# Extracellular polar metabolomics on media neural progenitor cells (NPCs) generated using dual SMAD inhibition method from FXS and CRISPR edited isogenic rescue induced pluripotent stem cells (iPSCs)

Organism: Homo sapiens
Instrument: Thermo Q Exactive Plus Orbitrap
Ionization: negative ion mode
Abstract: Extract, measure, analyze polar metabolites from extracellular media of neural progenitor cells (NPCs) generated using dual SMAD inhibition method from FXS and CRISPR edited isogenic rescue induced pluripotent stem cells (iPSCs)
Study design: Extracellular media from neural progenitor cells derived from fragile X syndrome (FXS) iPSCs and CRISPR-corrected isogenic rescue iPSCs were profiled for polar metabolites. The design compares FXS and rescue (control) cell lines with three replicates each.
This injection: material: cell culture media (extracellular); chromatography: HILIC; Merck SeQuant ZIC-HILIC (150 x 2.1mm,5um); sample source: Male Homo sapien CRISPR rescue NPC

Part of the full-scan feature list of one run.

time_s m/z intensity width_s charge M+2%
83 100.998 1.0e5 17 - -
83 79.029 9.4e4 22 - -
83 190.062 7.5e4 38 - -
83 192.077 7.5e4 13 - -
83 171.077 7.4e4 84 - -
83 124.059 6.9e4 20 - -
83 143.070 6.5e4 7 - -
83 92.974 6.4e4 10 - -
83 119.048 6.2e4 6 - -
83 179.034 5.8e4 9 - -
83 170.072 5.8e4 6 - -
84 76.003 2.7e5 14 - -
84 97.003 1.3e5 22 - -
84 137.046 1.2e5 14 - -
84 178.073 1.1e5 95 - -
84 92.032 8.7e4 20 - -
84 72.008 7.4e4 14 - -
84 206.068 7.1e4 17 - -
84 162.959 6.9e4 16 - -
84 84.044 6.5e4 10 - -
84 164.065 6.4e4 9 - -
84 220.084 6.3e4 7 - -
84 141.030 5.9e4 12 - -
84 151.070 5.8e4 12 - -
84 152.082 5.7e4 12 - -
86 218.104 7.9e4 13 - -
86 135.038 7.0e4 16 - -
86 216.052 7.0e4 10 - -
86 149.082 6.0e4 20 - -
86 117.055 5.6e4 9 - -
86 175.025 5.5e4 6 - -
86 112.003 5.4e4 10 - -
87 115.014 1.3e5 13 - -
87 123.066 9.6e4 12 - -
87 126.030 9.1e4 25 - -
87 93.045 9.1e4 25 - -
87 153.066 7.9e4 29 - -
87 219.088 7.7e4 27 - -
87 197.083 7.1e4 22 - -
87 122.054 6.9e4 12 - -
87 139.061 5.8e4 6 - -
89 179.034 6.2e4 12 - -
90 94.982 7.0e4 7 - -
90 197.092 6.5e4 12 - -
90 139.039 6.4e4 10 - -
90 149.054 6.3e4 17 - -
90 207.012 5.9e4 12 - -
90 80.010 5.8e4 13 - -
92 174.041 6.6e4 9 - -
93 181.051 7.8e4 6 - -
93 115.029 7.7e4 6 - -
94 170.081 6.5e4 25 - -
94 152.038 6.3e4 16 - -
94 150.055 5.7e4 19 - -
94 94.982 5.4e4 6 - -
96 92.974 5.6e4 14 - -
97 139.014 6.8e4 16 - -
97 116.958 5.9e4 9 - -
97 99.925 5.9e4 13 - -
99 149.994 7.0e4 25 - -
99 157.013 6.2e4 17 - -
100 164.034 7.7e4 65 - -
100 154.050 7.0e4 50 - -
100 174.961 6.6e4 39 - -
100 146.045 6.5e4 7 - -
102 134.972 8.0e4 16 - -
102 103.002 6.1e4 9 - -
102 148.039 6.0e4 10 - -
103 171.077 6.6e4 19 - -
103 155.045 6.0e4 10 - -
105 139.975 8.2e4 14 - -
105 103.998 7.0e4 12 - -
105 73.016 6.7e4 7 - -
105 143.070 5.8e4 25 - -
106 137.071 1.1e5 76 - -
106 218.104 9.6e4 19 - -
106 122.054 7.8e4 20 - -
106 168.049 7.7e4 29 - -
106 149.082 7.3e4 9 - -
106 126.030 7.3e4 13 - -
106 124.059 7.3e4 7 - -
106 149.071 7.1e4 22 - -
106 167.045 7.0e4 25 - -
106 216.052 6.7e4 20 - -
106 181.051 6.6e4 10 - -
106 186.041 6.3e4 12 - -
106 140.071 6.2e4 17 - -
106 160.070 5.7e4 7 - -
107 162.959 6.6e4 16 - -
108 441.253 2.1e5 9 1 -
108 280.167 6.4e4 9 - -
109 397.227 3.8e5 7 1 -
109 485.280 1.2e5 9 1 -
109 471.119 9.5e4 9 1 -
109 146.046 5.8e4 6 - -
109 114.934 5.5e4 7 - -
109 529.306 6.3e4 9 1 -
110 353.201 6.8e5 7 1 7
110 279.164 5.1e5 8 - -
110 312.172 4.9e5 9 1 4
